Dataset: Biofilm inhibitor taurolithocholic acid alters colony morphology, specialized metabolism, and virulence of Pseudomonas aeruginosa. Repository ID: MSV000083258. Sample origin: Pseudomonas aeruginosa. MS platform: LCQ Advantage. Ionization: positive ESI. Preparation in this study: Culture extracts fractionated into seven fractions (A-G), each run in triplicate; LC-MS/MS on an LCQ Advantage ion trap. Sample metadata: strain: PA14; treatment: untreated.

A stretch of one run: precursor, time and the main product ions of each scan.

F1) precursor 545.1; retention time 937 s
m/z;Relative intensity
176.9;0.24
234.7;0.30
252.9;0.47
262.4;0.25
285.6;0.13
292.6;0.12
319.0;0.10
322.8;0.38
380.7;0.34
411.2;0.06
424.7;0.22
426.7;0.22
442.9;0.47
453.5;0.31
456.4;0.06
458.7;0.28
486.3;0.44
487.2;0.24
489.3;0.96
506.3;0.40
509.4;1.00
511.3;0.63
512.9;0.06
530.4;0.08
545.2;0.62

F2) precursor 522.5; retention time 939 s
m/z;Relative intensity
165.7;0.39
259.0;0.35
263.7;0.59
270.5;0.77
272.7;0.12
277.8;1.00
279.3;0.38
312.1;0.16
348.3;0.76
383.3;0.40
442.7;0.28
464.9;0.77
493.4;0.32
517.1;0.40

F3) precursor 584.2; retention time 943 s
m/z;Relative intensity
176.8;0.19
189.6;0.14
228.1;0.40
254.1;0.29
278.7;0.09
282.8;0.04
323.0;0.20
336.4;0.39
368.9;0.20
400.5;0.17
419.0;0.07
424.8;0.24
446.1;0.53
540.0;0.10
554.7;0.20
569.2;0.24
570.2;0.11
574.7;0.21
577.4;0.19
584.2;1.00

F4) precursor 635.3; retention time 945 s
m/z;Relative intensity
323.1;0.19
377.6;0.82
382.8;0.16
462.7;0.42
475.3;0.31
495.5;0.42
535.5;0.47
546.1;0.17
606.3;0.87
635.3;1.00

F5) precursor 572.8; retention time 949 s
m/z;Relative intensity
237.1;0.09
285.6;0.06
297.9;1.00
303.2;0.05
314.7;0.08
329.2;0.10
331.0;0.05
384.9;0.05
387.9;0.05
402.4;0.13
433.3;0.26
434.1;0.28
444.0;0.06
460.5;0.04
478.9;0.04
490.3;0.04
524.1;0.12
531.5;0.07
533.1;0.06
567.3;0.06
572.9;0.10

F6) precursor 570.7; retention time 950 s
m/z;Relative intensity
432.5;1.00
433.1;0.16
564.0;0.09
570.4;0.11

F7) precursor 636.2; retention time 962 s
m/z;Relative intensity
441.1;0.22
499.2;0.13
537.7;1.00
636.0;0.75

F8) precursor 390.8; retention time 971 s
m/z;Relative intensity
112.6;0.05
148.9;1.00
166.7;0.39
260.3;0.13
278.6;0.71

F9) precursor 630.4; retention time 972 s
m/z;Relative intensity
222.1;0.05
300.8;0.02
301.8;0.06
491.2;0.08
630.3;1.00

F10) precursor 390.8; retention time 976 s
m/z;Relative intensity
148.8;1.00
166.1;0.10
166.7;0.40
259.6;0.05
260.4;0.16
278.7;0.72

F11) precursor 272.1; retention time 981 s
m/z;Relative intensity
271.1;0.49
272.1;1.00

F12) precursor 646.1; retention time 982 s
m/z;Relative intensity
261.3;0.13
292.8;0.17
308.3;0.09
339.9;0.05
455.5;0.12
494.6;0.34
498.8;0.08
530.7;0.16
584.1;0.16
622.6;0.10
627.8;0.09
629.1;0.25
646.2;1.00
